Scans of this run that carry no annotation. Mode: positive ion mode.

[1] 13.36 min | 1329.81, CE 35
# intense (above 20% of base peak)
1100.84	1140.94	1141.89	1192.95	1194.04	1214.79	1215.51	1234.73	1235.70	1253.47
# moderate (5-20%)
958.31	1027.36	1092.69	1120.45	1233.67	1272.21	1310.15	1311.11

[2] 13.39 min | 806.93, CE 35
# intense (above 20% of base peak)
692.77	712.26	712.94	788.69
# moderate (5-20%)
670.98	674.58	692.14	693.48	710.39	711.25	730.29	731.06	762.93	786.70	789.63	794.13
# faint (below 5%)
750.17	771.04

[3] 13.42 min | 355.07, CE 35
# intense (above 20% of base peak)
267.03
# moderate (5-20%)
285.08
# faint (below 5%)
284.44	339.09

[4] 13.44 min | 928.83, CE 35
# intense (above 20% of base peak)
834.91	910.76
# moderate (5-20%)
814.06	814.95	833.78	911.85	928.62
# faint (below 5%)
792.85	796.79	832.80	892.79

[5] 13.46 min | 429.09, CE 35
# intense (above 20% of base peak)
341.04
# moderate (5-20%)
292.97	318.99	334.92	358.59
# faint (below 5%)
315.02	410.88

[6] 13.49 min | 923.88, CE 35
# intense (above 20% of base peak)
808.97	809.77	829.11	829.85	905.25	905.91	906.54
# moderate (5-20%)
786.73	787.63	791.83	826.18	826.87	830.70	847.91	856.04	860.88	885.85	901.06

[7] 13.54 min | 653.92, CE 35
# intense (above 20% of base peak)
517.01	539.17	540.15	559.26	559.99	576.77	634.98	635.88	636.97	654.31
# moderate (5-20%)
394.92	465.12	557.90	560.79	574.05	577.89	579.87	644.86

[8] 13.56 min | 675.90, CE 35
# intense (above 20% of base peak)
561.75	580.90	581.87	598.55	658.03	658.88
# moderate (5-20%)
544.70	560.90	562.42	578.83	580.14	599.74	631.19	648.63	657.02
# faint (below 5%)
488.05	597.53	616.04

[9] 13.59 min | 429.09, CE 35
# intense (above 20% of base peak)
341.12
# moderate (5-20%)
293.09	318.90	335.00	358.76
# faint (below 5%)
315.12	357.94	410.89

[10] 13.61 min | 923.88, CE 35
# intense (above 20% of base peak)
808.92	809.93	828.81	829.85	905.01	905.96	907.01
# moderate (5-20%)
771.62	787.69	805.22	847.36	848.00	866.01	879.62	888.10	894.78	896.68
# faint (below 5%)
886.75

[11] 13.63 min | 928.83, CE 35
# intense (above 20% of base peak)
814.97	910.80
# moderate (5-20%)
792.87	814.26	832.86	834.23	834.98	911.92	928.56
# faint (below 5%)
795.99	816.86	891.74

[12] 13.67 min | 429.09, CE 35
# intense (above 20% of base peak)
341.01
# moderate (5-20%)
293.11	318.94	335.03	358.26
# faint (below 5%)
315.03	359.10	410.82

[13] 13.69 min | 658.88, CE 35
# intense (above 20% of base peak)
543.65	544.87	564.83	640.18	640.92
# moderate (5-20%)
522.97	562.02	562.83	582.62	646.80	658.72
# faint (below 5%)
392.32	451.17	469.02	470.94	563.80	612.96	638.74

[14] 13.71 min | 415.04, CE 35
# intense (above 20% of base peak)
326.99
# moderate (5-20%)
344.78	396.91
# faint (below 5%)
300.95	321.09	398.99

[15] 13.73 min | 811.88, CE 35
# intense (above 20% of base peak)
675.44	696.84	697.71	717.00	717.92	792.84	793.81
# moderate (5-20%)
674.65	680.93	715.03	716.29	734.94	754.56	775.09	790.36	794.95	797.08	812.10

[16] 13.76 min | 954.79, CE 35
# intense (above 20% of base peak)
840.09	841.00	860.11	860.86	936.07	936.98
# moderate (5-20%)
694.85	711.53	726.79	784.19	818.06	818.83	878.44	883.20	885.78	894.08	905.80	918.92

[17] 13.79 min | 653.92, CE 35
# intense (above 20% of base peak)
517.81	539.16	539.87	558.90	560.06	635.04	635.97	636.96
# moderate (5-20%)
445.04	505.94	516.79	573.71	587.80	617.95	633.76	644.59	645.35	654.00

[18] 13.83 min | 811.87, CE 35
# intense (above 20% of base peak)
675.30	696.91	697.74	716.88	717.91	786.32	792.79	793.74
# moderate (5-20%)
680.96	714.88	734.31	754.38	765.77	785.44	794.71
# faint (below 5%)
622.94	676.08	812.03

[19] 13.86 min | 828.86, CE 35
# intense (above 20% of base peak)
714.06	714.99	734.82	810.70	811.58	812.25	813.73
# moderate (5-20%)
691.74	692.75	696.77	732.22	733.05	734.20	752.55	771.64	773.46	795.80	828.95

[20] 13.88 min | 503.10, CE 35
# intense (above 20% of base peak)
281.10	415.28	484.80
# moderate (5-20%)
221.09	258.34	275.21	276.24	298.65	341.06	388.90	406.89	408.91	485.94
# faint (below 5%)
265.04	356.37	426.93	466.53	494.28

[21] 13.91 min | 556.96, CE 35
# intense (above 20% of base peak)
538.76	539.76
# moderate (5-20%)
442.89	462.94	556.84
# faint (below 5%)
410.29	411.43	421.19	460.67	464.00	476.92	480.86	499.24	512.56	520.93	536.96	546.41

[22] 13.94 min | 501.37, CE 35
# intense (above 20% of base peak)
257.32	275.29	355.35	373.16	406.84	483.29
# moderate (5-20%)
199.21	227.17	242.26	387.04	388.26	404.78	465.36	482.60	491.89
# faint (below 5%)
147.01	407.96	490.81

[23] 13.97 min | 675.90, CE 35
# intense (above 20% of base peak)
561.44	580.94	581.90	598.44	657.95	658.96
# moderate (5-20%)
539.43	562.38	580.20	599.48	639.01	656.83
# faint (below 5%)
537.23	577.45	579.00	618.72	621.63	666.64

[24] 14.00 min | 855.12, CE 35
# intense (above 20% of base peak)
718.96	740.23	740.91	760.80	836.86	837.85
# moderate (5-20%)
758.70	761.75	778.50	797.22	798.16	818.82	830.69	832.83	835.59	839.90
# faint (below 5%)
756.47	800.83

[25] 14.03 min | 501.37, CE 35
# intense (above 20% of base peak)
257.32	275.29	355.30	373.42	388.35	483.00
# moderate (5-20%)
147.08	199.16	226.99	240.32	242.17	386.83	407.00	465.50	466.37	483.89	491.84
# faint (below 5%)
239.27

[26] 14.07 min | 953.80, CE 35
# intense (above 20% of base peak)
725.35	816.52	817.13	838.78	839.56	858.76	859.85	935.14	936.06
# moderate (5-20%)
766.13	818.07	826.21	841.57	856.67	877.99	904.92	909.02	933.30

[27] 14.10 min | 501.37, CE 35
# intense (above 20% of base peak)
257.25	275.26	355.36	373.38	483.21
# moderate (5-20%)
147.06	199.20	227.11	242.14	388.33	406.94	465.39	466.49	482.35
# faint (below 5%)
239.26	258.24	370.22	501.03

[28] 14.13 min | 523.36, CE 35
# intense (above 20% of base peak)
377.31	395.27
# moderate (5-20%)
267.16	428.97	504.91
# faint (below 5%)
505.75

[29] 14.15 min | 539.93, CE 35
# intense (above 20% of base peak)
495.47	521.85	522.83
# moderate (5-20%)
393.21	411.29	446.01	496.49	530.27
# faint (below 5%)
394.20	410.42	428.69	445.12	447.06	463.32	520.24	520.90	531.12	539.91

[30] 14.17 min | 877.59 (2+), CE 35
# intense (above 20% of base peak)
763.03	782.79	858.74	859.46	860.49
# moderate (5-20%)
740.85	744.75	780.51	783.96	810.49	833.57	835.76	841.01	850.86	853.05	855.60	861.48	894.95

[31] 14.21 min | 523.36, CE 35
# intense (above 20% of base peak)
377.37	395.33
# moderate (5-20%)
267.16	505.43
# faint (below 5%)
428.81	504.71

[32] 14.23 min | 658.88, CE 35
# intense (above 20% of base peak)
544.81	564.99	640.19	640.87	641.51
# moderate (5-20%)
495.56	523.07	539.33	545.64	550.43	558.26	562.02	562.67	582.87	601.17	623.23	649.55	658.64

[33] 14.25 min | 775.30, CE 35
# intense (above 20% of base peak)
660.83	661.49	680.82	698.91	756.89	757.83	765.41
# moderate (5-20%)
586.97	639.01	677.56	680.07	681.83	716.61	717.73	739.42	755.65	762.74	774.91

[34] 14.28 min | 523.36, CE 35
# intense (above 20% of base peak)
377.29	395.33
# moderate (5-20%)
267.19
# faint (below 5%)
428.80	504.91	505.70

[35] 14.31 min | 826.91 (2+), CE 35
# intense (above 20% of base peak)
712.68	732.79	801.34	807.96	808.90	811.01	811.73
# moderate (5-20%)
690.81	694.46	711.91	730.78	769.09	769.94	791.02	798.07	803.03	813.23
# faint (below 5%)
731.97

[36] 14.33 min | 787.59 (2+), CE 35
# intense (above 20% of base peak)
673.06	692.87	753.42	768.35	769.31	770.91	772.79
# moderate (5-20%)
693.86	712.33	729.78	730.48	740.05	751.94	760.12	767.06	771.69	773.81	774.77

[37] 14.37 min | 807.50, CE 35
# intense (above 20% of base peak)
692.79	712.94	750.10	789.06	791.70
# moderate (5-20%)
693.64	710.78	714.02	741.02	771.16	787.15	790.06	794.00
# faint (below 5%)
694.24	723.48	761.33	779.61	788.17

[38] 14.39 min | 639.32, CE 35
# intense (above 20% of base peak)
525.47	540.46	544.84	562.62	620.51	621.21	629.64	630.59
# moderate (5-20%)
473.00	493.29	524.65	541.54	545.95	554.54	594.50	616.51	618.86	622.06

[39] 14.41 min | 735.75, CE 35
# intense (above 20% of base peak)
599.03	620.82	621.91	637.53	640.93	641.98	659.41	699.34	704.62	717.10	717.96	718.89
# moderate (5-20%)
589.43	683.33	692.12	705.74	716.47	726.52

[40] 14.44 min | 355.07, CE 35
# intense (above 20% of base peak)
267.02
# moderate (5-20%)
284.97
# faint (below 5%)
336.97	339.01	343.38

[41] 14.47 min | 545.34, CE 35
# intense (above 20% of base peak)
266.28	288.10	397.31	399.37	526.89	527.49
# moderate (5-20%)
191.03	201.14	319.17	377.27	430.84	432.31	450.86	487.89	501.36	525.30	535.38	536.29

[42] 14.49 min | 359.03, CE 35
# intense (above 20% of base peak)
341.01
# moderate (5-20%)
267.95	268.95	270.02	327.08	342.10
# faint (below 5%)
264.94	271.16	286.95	287.97	288.90	318.71	343.04	349.67	350.42

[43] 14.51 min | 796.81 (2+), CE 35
# intense (above 20% of base peak)
660.71	682.18	682.86	702.80	739.19	739.92	767.06	773.41	774.24	775.68	776.66	777.75	778.73	779.61	782.10	784.12
# moderate (5-20%)
729.90	771.33

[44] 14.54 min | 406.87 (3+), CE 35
# intense (above 20% of base peak)
335.44	388.05	389.09	394.76	395.43	457.21	533.33
# moderate (5-20%)
229.08	312.07	313.03	364.43	370.63	389.95	397.25	398.19	421.77	558.37	762.43

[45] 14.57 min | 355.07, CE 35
# intense (above 20% of base peak)
267.03
# moderate (5-20%)
284.93	337.08
# faint (below 5%)
339.21	343.32

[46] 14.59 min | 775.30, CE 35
# intense (above 20% of base peak)
660.62	661.44	680.96	717.62	756.43	757.40	760.54
# moderate (5-20%)
586.92	681.91	698.78	718.56	731.12	739.03	740.23	758.58	765.04	766.08	775.07

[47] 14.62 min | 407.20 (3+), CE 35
# intense (above 20% of base peak)
335.08	389.18	395.36	457.30	533.27
# moderate (5-20%)
229.28	293.02	317.27	326.37	370.63	372.93	388.35	390.00	397.15	400.97	534.30	558.43	762.54

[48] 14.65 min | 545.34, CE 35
# intense (above 20% of base peak)
266.25	288.21	397.31	399.33	526.85	527.56
# moderate (5-20%)
191.05	319.25	377.40	430.98	450.89	501.43	507.51	522.18	525.58	529.49	535.79	536.53

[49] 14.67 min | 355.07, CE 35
# intense (above 20% of base peak)
267.06
# moderate (5-20%)
284.88	337.18
# faint (below 5%)
229.23	318.71	339.15	343.18	343.80

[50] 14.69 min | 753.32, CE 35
# intense (above 20% of base peak)
616.35	638.87	658.75	659.73	696.11	703.91	734.19	735.02	735.74	741.84	743.64
# moderate (5-20%)
694.54	698.80	714.33	716.04	717.65	722.50	744.37

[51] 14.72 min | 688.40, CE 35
# intense (above 20% of base peak)
368.22	403.33	414.32	560.42	670.32
# moderate (5-20%)
275.16	301.16	312.27	369.25	386.25	396.30	518.43	542.43	593.70	594.86	652.47	653.55	679.00

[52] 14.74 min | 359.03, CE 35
# intense (above 20% of base peak)
340.99
# moderate (5-20%)
268.05	269.11	270.00	271.08	327.04	349.41	358.95
# faint (below 5%)
264.90	279.01	286.54	288.08	342.09	343.01	344.27	345.05	350.23

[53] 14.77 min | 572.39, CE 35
# intense (above 20% of base peak)
175.05	554.60	555.50
# moderate (5-20%)
243.15	271.13	286.27	415.34	416.32	494.34	512.51	519.50	520.45	536.57	537.47	538.42	553.72	562.75	563.59

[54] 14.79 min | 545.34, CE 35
# intense (above 20% of base peak)
266.15	288.17	397.26	399.22	526.67	527.43
# moderate (5-20%)
191.11	319.23	377.35	430.87	450.89	501.41	507.41	522.44	525.40	529.63	535.50	536.42

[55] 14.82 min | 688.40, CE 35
# intense (above 20% of base peak)
312.22	368.28	386.22	403.36	414.28	560.45	670.52
# moderate (5-20%)
257.08	275.25	301.21	369.26	396.28	518.50	524.44	542.50	653.60	669.80	679.25

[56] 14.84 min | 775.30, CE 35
# intense (above 20% of base peak)
660.43	661.33	680.40	681.10	756.63	757.50
# moderate (5-20%)
638.82	682.15	713.55	717.74	728.99	739.38	744.85	755.19	755.86	760.22	764.47	765.96

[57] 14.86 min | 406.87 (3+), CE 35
# intense (above 20% of base peak)
229.22	335.16	389.03	389.85	395.37	457.39	533.20
# moderate (5-20%)
317.21	363.94	364.98	370.85	387.99	397.06	397.89	537.37	550.29	558.40	762.47

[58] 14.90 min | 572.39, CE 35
# intense (above 20% of base peak)
175.09	554.39	555.44
# moderate (5-20%)
243.17	271.31	286.32	415.32	416.39	494.51	512.45	519.44	520.43	536.44	537.46	538.46
# faint (below 5%)
228.18	385.26	398.37

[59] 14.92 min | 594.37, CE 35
# intense (above 20% of base peak)
438.31	534.44	576.45
# moderate (5-20%)
310.16	420.43	533.61	577.46
# faint (below 5%)
535.40	537.30	550.49	584.85

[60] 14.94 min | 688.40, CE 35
# intense (above 20% of base peak)
275.29	368.22	386.27	396.12	403.31	414.32	560.32	670.47
# moderate (5-20%)
257.24	301.07	312.11	518.52	524.49	542.34	652.45	653.42	669.61	679.13

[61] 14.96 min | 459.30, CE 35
# intense (above 20% of base peak)
175.06	286.27	424.32	441.09	442.30
# moderate (5-20%)
157.05	243.18	303.34	364.91	381.58	399.22	406.41	407.43	413.13	422.07	423.35	425.28	449.93

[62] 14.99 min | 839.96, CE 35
# intense (above 20% of base peak)
725.37	741.29	782.25	816.79	821.42	822.28	823.25
# moderate (5-20%)
726.15	743.36	772.85	773.69	782.98	803.22	804.29	809.18	815.30	820.04	824.79

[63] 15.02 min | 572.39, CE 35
# intense (above 20% of base peak)
175.10	554.48	555.50
# moderate (5-20%)
228.14	243.28	271.17	286.20	398.27	415.35	416.44	494.38	512.43	519.47	520.45	536.36	537.41	538.36
# faint (below 5%)
385.27

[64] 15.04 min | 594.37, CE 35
# intense (above 20% of base peak)
438.34	534.55	576.44
# moderate (5-20%)
310.26	420.30	533.93	577.47
# faint (below 5%)
535.47	541.44	584.45

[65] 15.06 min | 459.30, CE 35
# intense (above 20% of base peak)
175.09	424.42	441.27	442.30
# moderate (5-20%)
158.09	243.22	286.32	303.24	381.31	406.31	407.25	413.23	423.54	425.33	440.18	449.65	450.43
# faint (below 5%)
285.39

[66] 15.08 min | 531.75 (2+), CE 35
# intense (above 20% of base peak)
457.30	513.07	514.12	515.03	522.74	523.49	606.27
# moderate (5-20%)
377.20	416.96	436.82	474.78	475.49	501.42	505.14	669.34	686.60	801.57	916.45

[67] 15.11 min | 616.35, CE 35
# intense (above 20% of base peak)
556.44
# moderate (5-20%)
536.41	574.45	596.36	598.47
# faint (below 5%)
218.97	331.32	420.34	440.24	442.35	579.48	597.58	599.53	606.50

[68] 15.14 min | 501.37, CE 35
# intense (above 20% of base peak)
257.21	275.22	355.22	373.29	388.43	483.36
# moderate (5-20%)
147.10	199.17	227.12	242.17	465.41	466.44
# faint (below 5%)
222.18	239.20	240.18	258.19	370.22	448.51

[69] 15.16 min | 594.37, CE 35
# intense (above 20% of base peak)
438.37	534.36	576.46
# moderate (5-20%)
310.19	420.33	577.46
# faint (below 5%)
535.40	541.27	584.94

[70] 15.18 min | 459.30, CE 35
# intense (above 20% of base peak)
175.15	424.34	441.33	442.35
# moderate (5-20%)
158.11	243.26	286.26	303.28	381.41	406.36	407.43	413.41	423.19	425.37	440.28	449.88
# faint (below 5%)
215.15	399.29

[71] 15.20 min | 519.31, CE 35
# intense (above 20% of base peak)
204.23	305.17	475.36	501.37
# moderate (5-20%)
186.12	187.17	269.19	287.25	316.21	355.28	373.31	403.26	466.37	483.26	500.65	509.79	510.56
# faint (below 5%)
215.20

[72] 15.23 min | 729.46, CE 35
# intense (above 20% of base peak)
526.42	530.40	583.49	601.44	711.61
# moderate (5-20%)
299.16	413.36	427.23	431.41	498.45	508.42	565.40	711.00	712.61
# faint (below 5%)
356.28	370.13	398.32	693.61

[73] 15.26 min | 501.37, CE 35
# intense (above 20% of base peak)
257.20	275.15	355.22	373.28	388.32	483.31
# moderate (5-20%)
147.06	199.14	227.05	240.17	242.22	258.23	465.41	466.40
# faint (below 5%)
222.14	239.19	370.37	448.48

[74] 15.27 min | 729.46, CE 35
# intense (above 20% of base peak)
526.45	530.41	583.44	601.42	711.58
# moderate (5-20%)
299.21	356.25	398.17	413.29	431.32	498.45	508.41	565.37	600.76	693.58	710.96	712.62
# faint (below 5%)
374.39

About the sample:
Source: Homo sapiens
Acquired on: Thermo LTQ XL
Preparation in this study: Sweat pooled, frozen, lyophilized; SDS-PAGE in 2 gels (175 ug peptides or 2 ug protein), slices excised, in-gel digested, reversed-phase nanoLC-MS/MS (Easy-Spray PepMap) on LTQ XL.
Treatment: exercise on treadmill
Method: gel loaded with 2ug_Protein
Fraction: gel slice P
Material: sweat
Title: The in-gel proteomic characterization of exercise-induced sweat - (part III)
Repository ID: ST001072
